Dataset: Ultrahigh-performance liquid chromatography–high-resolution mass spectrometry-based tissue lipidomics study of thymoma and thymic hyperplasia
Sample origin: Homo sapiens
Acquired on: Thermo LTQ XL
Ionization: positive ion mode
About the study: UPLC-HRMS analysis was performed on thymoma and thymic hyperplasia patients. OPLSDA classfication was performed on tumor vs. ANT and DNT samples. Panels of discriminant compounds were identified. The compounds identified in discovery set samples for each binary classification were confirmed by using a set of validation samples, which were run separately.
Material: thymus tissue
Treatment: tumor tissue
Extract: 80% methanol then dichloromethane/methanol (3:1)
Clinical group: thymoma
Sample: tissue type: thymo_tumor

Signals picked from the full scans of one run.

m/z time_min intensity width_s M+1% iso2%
1180.817 5.57 2.3e4 9 - -
876.542 5.57 2.2e4 6 - -
806.281 5.57 2.2e4 10 149 -
428.387 5.57 1.8e4 11 - -
805.572 5.57 1.8e4 8 70 -
807.786 5.57 1.8e4 7 - -
189.141 5.57 1.7e4 15 - -
909.039 5.57 1.7e4 8 83 -
198.626 5.57 1.7e4 5 - -
585.563 5.57 1.7e4 9 - -
806.232 5.57 1.6e4 7 78 -
771.563 5.57 1.6e4 8 - -
807.530 5.58 8.7e4 11 36 -
807.627 5.58 6.5e4 10 33 -
861.544 5.58 4.5e4 7 112 -
807.484 5.58 4.3e4 10 - -
806.357 5.58 3.6e4 7 119 -
844.521 5.58 3.5e4 9 63 -
806.337 5.58 3.2e4 8 200 -
416.363 5.58 2.8e4 12 - -
806.846 5.58 2.2e4 8 75 -
807.725 5.58 2.2e4 7 46 -
841.548 5.58 2.2e4 9 86 -
806.308 5.58 2.1e4 11 130 -
806.266 5.58 2.0e4 8 105 -
807.338 5.58 1.9e4 5 175 -
806.887 5.58 1.9e4 6 - -
806.203 5.58 1.7e4 10 36 -
806.185 5.58 1.7e4 7 57 -
795.514 5.58 1.7e4 10 - -
1192.316 5.58 1.7e4 8 - -
864.062 5.58 1.6e4 5 - -
806.950 5.58 1.5e4 8 62 66
121.122 5.60 1.5e5 71 - -
806.436 5.60 4.5e4 13 80 -
875.541 5.60 3.8e4 7 116 -
105.042 5.60 3.2e4 10 - -
756.600 5.60 3.2e4 12 61 -
505.758 5.60 2.9e4 7 49 -
806.826 5.60 2.5e4 8 84 -
